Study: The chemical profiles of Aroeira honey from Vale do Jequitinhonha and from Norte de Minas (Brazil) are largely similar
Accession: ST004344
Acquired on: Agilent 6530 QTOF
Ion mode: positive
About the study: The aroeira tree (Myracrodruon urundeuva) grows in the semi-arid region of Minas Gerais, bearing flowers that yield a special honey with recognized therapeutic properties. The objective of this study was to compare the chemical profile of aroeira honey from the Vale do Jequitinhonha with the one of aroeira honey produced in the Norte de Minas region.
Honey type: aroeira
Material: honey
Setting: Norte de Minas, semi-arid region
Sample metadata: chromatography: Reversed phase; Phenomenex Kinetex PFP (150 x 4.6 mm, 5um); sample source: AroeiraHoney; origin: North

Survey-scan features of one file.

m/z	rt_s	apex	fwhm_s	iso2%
152.904	70	2.2e3	3	-
252.829	70	2.0e3	2	-
297.241	70	1.4e3	2	-
508.826	70	1.3e3	2	-
165.901	71	2.1e3	6	-
109.101	71	1.6e3	14	-
392.288	71	1.4e3	5	-
195.911	71	1.3e3	3	-
331.320	71	1.3e3	8	-
104.011	71	1.2e3	4	-
255.833	71	1.1e3	3	-
161.059	71	3.2e3	12	-
127.039	71	3.1e3	15	-
105.034	72	1.5e3	6	-
203.053	72	3.9e3	54	-
279.160	72	2.4e3	33	-
250.086	72	1.7e3	20	-
129.054	72	1.4e3	4	-
419.316	73	2.0e3	43	-
179.070	73	1.9e3	13	-
232.133	73	1.6e3	6	-
244.942	73	1.5e3	16	-
145.051	73	1.1e3	9	-
391.285	73	4.4e3	51	-
273.184	73	2.0e3	15	-
122.055	74	2.1e3	6	-
371.316	75	1.4e3	8	-
381.145	77	2.7e3	53	-
353.305	77	1.1e3	17	-
118.917	77	2.1e3	7	-
392.288	77	1.3e3	38	-
101.060	79	1.1e3	21	-
167.034	79	2.1e3	15	-
110.072	80	2.5e3	6	-
544.420	80	1.7e3	5	-
115.039	81	1.5e3	16	-
234.150	85	1.1e3	18	-
193.931	85	1.1e3	9	-
113.060	86	1.1e3	7	-
122.097	87	2.3e3	5	-
